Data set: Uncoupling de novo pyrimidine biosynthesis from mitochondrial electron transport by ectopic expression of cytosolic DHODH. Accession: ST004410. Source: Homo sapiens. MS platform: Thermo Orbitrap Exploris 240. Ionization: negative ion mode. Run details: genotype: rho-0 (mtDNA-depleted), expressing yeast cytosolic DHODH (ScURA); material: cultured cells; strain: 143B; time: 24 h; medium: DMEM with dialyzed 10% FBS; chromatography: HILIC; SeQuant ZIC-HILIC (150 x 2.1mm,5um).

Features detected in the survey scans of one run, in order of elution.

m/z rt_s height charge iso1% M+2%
402.231 66 8.7e5 - - -
746.513 66 7.1e5 - - -
428.247 66 4.7e5 - - -
312.291 66 4.3e5 - - -
807.595 66 4.1e5 - - -
854.591 66 4.0e5 - - -
489.277 66 3.9e5 - - -
549.416 66 3.5e5 - - -
223.028 66 3.3e5 - - -
313.078 66 2.8e5 - - -
823.579 66 2.7e5 - - -
699.497 66 2.7e5 - - -
829.579 66 2.6e5 - - -
365.342 66 2.5e5 - - -
775.549 66 2.3e5 - - -
740.522 66 2.1e5 - - -
332.174 66 2.1e5 - - -
790.522 67 5.8e5 - - -
749.530 67 5.3e5 - - -
892.570 67 3.0e5 - - -
84.009 67 2.1e5 - - -
821.535 67 2.0e5 - - -
655.421 68 1.3e6 1 53 -
381.231 68 7.8e5 1 27 -
866.555 68 7.4e5 - - -
869.574 68 6.6e5 - - -
870.585 68 6.6e5 - - -
396.217 68 4.2e5 - - -
790.541 68 3.9e5 - - -
816.539 68 3.5e5 1 79 -
284.260 68 3.5e5 - - -
761.516 68 3.0e5 - - -
485.068 68 2.8e5 - - -
671.416 68 2.6e5 - - -
68.996 68 2.5e5 - - -
778.524 68 2.5e5 - - -
826.560 68 2.2e5 - - -
459.326 68 2.2e5 - - -
423.222 68 2.2e5 - - -
422.229 69 9.6e5 - - -
806.555 69 7.8e5 1 55 -
848.595 69 7.0e5 1 31 -
738.491 69 3.4e5 - - -
255.224 69 3.1e5 - - -
743.542 69 3.0e5 - - -
398.229 69 2.9e5 - - -
534.489 69 2.8e5 - - -
778.560 69 7.6e5 1 49 -
714.508 69 4.4e5 1 59 -
485.280 69 4.1e5 - - -
735.529 69 3.1e5 - - -
311.296 69 3.0e5 - - -
115.076 69 2.3e5 - - -
868.571 70 1.3e6 - - -
313.165 70 6.4e5 - - -
764.506 70 5.0e5 - - -
750.545 70 4.8e5 - - -
804.576 70 4.2e5 - - -
867.558 70 3.3e5 - - -
871.589 70 3.0e5 - - -
645.450 70 2.9e5 - - -
235.121 70 2.6e5 - - -
840.541 70 2.3e5 - - -
671.465 70 2.3e5 - - -
834.585 70 2.2e5 - - -
833.574 70 2.1e5 - - -
842.555 71 1.0e6 1 69 -
763.561 71 1.0e6 - - -
822.577 71 9.2e5 - - -
767.525 71 8.3e5 - - -
794.552 71 6.1e5 - - -
828.576 71 5.3e5 - - -
473.400 71 3.2e5 - - -
91.175 71 2.9e5 - - -
788.523 71 2.7e5 - - -
449.257 71 2.4e5 - - -
874.617 71 2.0e5 - - -
397.226 72 1.1e6 - - -
723.516 72 7.2e5 - - -
321.211 72 6.9e5 - - -
388.155 72 3.2e5 - - -
303.233 72 2.7e5 - - -
66.287 72 2.5e5 - - -
896.600 72 2.2e5 - - -
88.061 72 2.2e5 - - -
845.574 73 6.7e5 - - -
267.152 73 5.1e5 - - -
266.147 73 5.1e5 - - -
79.957 73 4.9e5 - - -
279.164 73 4.0e5 - - -
254.221 73 3.1e5 - - -
63.808 73 2.6e5 - - -
805.579 73 2.5e5 - - -
442.256 73 2.5e5 - - -
96.960 73 2.3e5 - - -
388.252 73 2.1e5 - - -
337.205 74 1.0e6 - - -
226.863 74 6.7e5 - - -
307.195 74 5.7e5 - - -
451.306 74 5.1e5 - - -
223.633 74 4.5e5 - - -
307.155 74 3.4e5 - - -
529.305 74 2.8e5 - - -
323.169 74 2.8e5 - - -
768.529 74 2.5e5 - - -
292.199 74 2.3e5 - - -
447.261 74 1.9e5 - - -
71.014 74 1.7e5 - - -
385.140 74 1.6e5 - - -
742.539 75 7.5e5 - - -
209.618 75 5.3e5 - - -
764.564 75 5.2e5 - - -
761.545 75 4.6e5 1 43 -
221.155 75 4.4e5 - - -
353.215 75 4.3e5 - - -
309.153 75 3.4e5 - - -
673.482 75 3.1e5 - - -
249.153 75 3.1e5 - - -
247.170 75 2.9e5 - - -
325.178 75 2.8e5 - - -
210.119 75 2.5e5 - - -
279.233 76 1.1e6 - - -
253.217 76 1.0e6 - - -
251.096 76 8.8e5 - - -
806.591 76 7.6e5 - - -
294.183 76 6.7e5 1 24 -
61.000 76 6.3e5 - - -
832.571 76 4.9e5 - - -
275.165 76 3.7e5 - - -
263.169 76 3.7e5 - - -
299.259 76 3.7e5 - - -
295.175 76 3.6e5 - - -
277.145 76 3.6e5 - - -
337.185 76 3.1e5 - - -
449.277 76 3.0e5 - - -
399.188 76 2.9e5 - - -
529.276 76 2.3e5 - - -
295.228 76 2.2e5 - - -
355.070 76 2.1e5 - - -
96.960 76 2.1e5 - - -
209.085 77 8.8e5 - - -
315.290 77 6.3e5 - - -
60.986 77 6.2e5 - - -
425.257 77 5.1e5 - - -
268.147 77 4.5e5 - - -
271.228 77 4.1e5 - - -
752.545 77 3.4e5 - - -
63.809 77 3.2e5 - - -
231.175 77 3.1e5 - - -
267.233 77 2.9e5 - - -
249.078 77 2.6e5 - - -
789.526 77 2.4e5 - - -
70.816 77 2.1e5 - - -
269.249 78 9.1e5 - - -
279.160 78 5.8e5 - - -
310.174 78 3.1e5 - - -
522.283 78 2.4e5 - - -
281.161 78 2.2e5 - - -
552.273 78 1.9e5 - - -
313.238 78 1.7e5 - - -
239.060 79 5.7e5 - - -
255.224 79 5.2e5 - - -
480.309 79 4.2e5 - - -
220.147 79 2.6e5 - - -
200.088 79 2.4e5 - - -
294.179 80 1.1e6 - - -
311.186 80 8.1e5 - - -
193.080 80 7.2e5 - - -
209.085 80 7.0e5 - - -
239.129 80 6.7e5 - - -
291.160 80 6.5e5 - - -
528.273 80 6.2e5 - - -
446.258 80 6.1e5 - - -
185.155 80 4.0e5 - - -
280.265 80 4.0e5 - - -
296.259 80 3.8e5 - - -
236.105 80 3.6e5 - - -
213.186 80 3.6e5 - - -
223.028 80 3.1e5 - - -
209.155 80 2.6e5 - - -
365.163 80 2.5e5 - - -
830.589 80 1.8e5 - - -
197.155 80 1.5e5 - - -
448.273 81 1.2e6 - - -
269.139 81 1.0e6 - - -
582.341 81 6.8e5 1 42 -
393.227 81 5.3e5 - - -
253.145 81 5.1e5 - - -
362.171 81 3.7e5 - - -
215.129 81 3.2e5 - - -
195.139 81 3.0e5 - - -
311.150 81 2.9e5 - - -
238.072 81 2.6e5 - - -
87.009 81 2.4e5 - - -
716.523 81 2.4e5 - - -
241.145 81 2.3e5 - - -
71.014 81 2.3e5 - - -
294.244 81 2.1e5 - - -
749.531 81 1.5e5 - - -
171.139 82 1.2e6 - - -
309.170 82 9.3e5 - - -
385.172 82 7.0e5 - - -
392.211 82 3.0e5 - - -
478.293 82 2.9e5 - - -
253.123 82 2.4e5 - - -
506.289 82 2.2e5 - - -
281.176 82 1.6e5 - - -
265.181 82 7.1e5 - - -
163.062 82 6.1e5 - - -
599.320 82 3.8e5 - - -
312.254 82 3.2e5 - - -
269.034 82 3.2e5 - - -
584.357 82 2.8e5 - - -
554.289 82 2.4e5 - - -
556.304 82 2.3e5 - - -
238.108 82 2.3e5 - - -
241.072 83 5.2e5 - - -
211.134 83 4.3e5 - - -
224.056 83 3.0e5 - - -
338.161 83 2.4e5 - - -
287.071 83 2.0e5 - - -
568.362 83 2.0e5 - - -
131.071 83 1.8e5 - - -
299.026 83 1.7e5 - - -
186.073 84 1.2e6 - - -
371.156 84 1.1e6 - - -
233.155 84 1.0e6 - - -
289.102 84 8.9e5 1 23 -
178.568 84 7.3e5 - - -
237.113 84 2.7e5 - - -
325.166 84 2.5e5 - - -
790.541 84 2.1e5 - - -
169.123 84 1.7e5 - - -
299.198 85 4.0e5 - - -
199.134 85 3.1e5 - - -
272.187 85 2.8e5 - - -
293.071 85 2.7e5 - - -
193.052 85 2.7e5 - - -
213.150 85 2.2e5 - - -
225.113 85 1.8e5 - - -
556.325 86 9.5e5 1 37 -
205.160 86 8.9e5 - - -
143.108 86 5.3e5 - - -
212.075 86 4.9e5 - - -
258.171 86 4.5e5 - - -
102.056 86 2.1e5 - - -
540.330 86 1.9e5 - - -
172.142 86 1.6e5 - - -
165.041 87 1.3e6 - - -
339.181 87 1.1e6 - - -
194.082 87 3.8e5 - - -
253.039 87 3.0e5 - - -
211.098 87 2.6e5 - - -
153.092 87 2.6e5 - - -
542.346 87 2.1e5 - - -
494.325 87 2.1e5 - - -
221.118 88 6.1e5 - - -
201.034 88 4.3e5 - - -
185.118 88 3.8e5 - - -
223.134 88 3.8e5 - - -
225.080 88 3.2e5 - - -
436.283 88 2.6e5 - - -
389.127 88 2.6e5 - - -
341.280 88 1.9e5 - - -
219.103 89 4.6e5 - - -
129.092 89 2.9e5 - - -
285.182 89 2.7e5 - - -
359.136 89 2.0e5 - - -
213.077 89 1.9e5 - - -
242.172 89 1.9e5 - - -
167.108 89 1.8e5 - - -
235.121 89 1.7e5 - - -
179.065 90 1.2e6 - - -
360.239 90 3.4e5 - - -
209.013 90 2.4e5 - - -
409.236 90 1.4e5 - - -
357.140 91 1.3e6 - - -
240.045 91 7.5e5 - - -
345.239 91 6.0e5 - - -
175.098 91 4.0e5 - - -
199.098 91 3.0e5 - - -
200.080 91 2.9e5 - - -
361.117 91 2.8e5 - - -
383.207 91 2.8e5 - - -
227.093 91 2.7e5 - - -
239.092 91 1.8e5 - - -
183.103 92 5.1e5 - - -
105.038 92 2.9e5 - - -
226.145 92 2.3e5 - - -
244.155 92 1.9e5 - - -
215.129 92 1.7e5 - - -
583.345 92 1.4e5 - - -
207.012 93 7.7e5 - - -
187.098 93 6.3e5 - - -
298.130 93 5.4e5 - - -
157.087 93 5.0e5 - - -
193.072 93 4.7e5 - - -
185.082 93 4.4e5 - - -
215.093 93 3.4e5 - - -
115.076 93 3.2e5 - - -
131.071 93 3.1e5 - - -
408.235 93 3.0e5 - - -
173.118 93 2.7e5 - - -
155.071 93 2.4e5 - - -
131.035 93 1.3e5 - - -
309.171 94 1.4e6 - - -
195.033 94 6.2e5 - - -
186.114 94 6.1e5 - - -
89.043 94 4.6e5 - - -
171.066 94 3.8e5 - - -
226.865 94 3.6e5 - - -
169.087 94 2.5e5 - - -
201.077 94 2.3e5 - - -
87.045 95 3.6e5 - - -
271.119 95 1.9e5 - - -
117.056 95 1.8e5 - - -
187.061 95 1.8e5 - - -
217.119 95 1.6e5 - - -
85.030 96 4.0e5 - - -
168.050 96 1.9e5 - - -
223.145 96 1.8e5 - - -
158.082 96 2.7e5 - - -
60.009 97 2.6e5 - - -
184.961 97 2.6e5 - - -
84.009 97 2.5e5 - - -
169.123 97 1.8e5 - - -
305.172 98 5.0e5 - - -
169.098 98 4.7e5 - - -
102.056 98 2.4e5 - - -
437.214 99 1.2e6 1 25 -
187.018 99 5.0e5 - - -
88.040 99 3.0e5 - - -
121.030 99 2.8e5 - - -
96.970 100 5.8e5 - - -
240.085 100 2.2e5 - - -
114.020 100 2.0e5 - - -
82.030 100 1.1e5 - - -
171.012 100 1.0e5 - - -
204.124 101 8.0e5 - - -
281.099 101 6.8e5 - - -
174.957 101 4.6e5 - - -
166.994 101 1.9e5 - - -
271.228 101 1.9e5 - - -
122.968 102 1.8e5 - - -
60.987 103 6.1e5 - - -
60.999 103 5.4e5 - - -
353.048 103 2.0e5 - - -
199.000 104 2.0e5 - - -
199.170 106 6.4e5 - - -
89.024 106 3.2e5 - - -
206.047 107 3.1e5 - - -
93.035 107 1.6e5 - - -
215.129 107 1.1e5 - - -
190.072 108 2.4e5 - - -
844.571 108 1.5e5 - - -
228.160 109 2.0e5 - - -
161.046 109 1.4e5 - - -
84.009 109 2.4e5 - - -
199.098 110 1.6e5 - - -
170.997 111 2.1e5 - - -
183.103 111 1.0e5 - - -
100.986 112 2.6e5 - - -
213.186 113 1.6e5 - - -
91.022 114 9.0e5 - - -
131.071 114 2.2e5 - - -
430.993 114 1.9e5 - - -
228.932 114 1.6e5 - - -
61.005 115 1.8e5 - - -
806.591 115 1.7e5 - - -
168.050 115 1.4e5 - - -
60.986 117 6.1e5 - - -
72.009 117 1.1e5 - - -
202.108 118 3.5e5 - - -
722.513 119 2.1e5 - - -
236.093 123 1.2e5 - - -
166.994 123 2.1e5 - - -
75.017 123 1.3e5 - - -
285.271 124 2.1e5 - - -
256.241 127 1.6e5 - - -
128.997 128 4.2e5 - - -
199.000 128 2.7e5 - - -
87.009 130 2.0e5 - - -
60.987 131 4.5e5 - - -
61.000 132 4.9e5 - - -
187.018 132 2.9e5 - - -
146.025 132 1.4e5 - - -
185.082 133 1.5e5 - - -
82.030 133 1.1e5 - - -
98.949 134 9.2e5 - - -
100.946 134 2.1e5 - - -
68.996 135 2.6e5 - - -
74.025 135 1.8e5 - - -
71.014 137 1.7e5 - - -
273.065 138 1.4e5 - - -
198.077 138 2.0e5 - - -
213.186 139 1.2e5 - - -
221.155 140 2.8e5 - - -
129.092 140 1.9e5 - - -
108.996 140 1.7e5 - - -
61.000 141 5.0e5 - - -
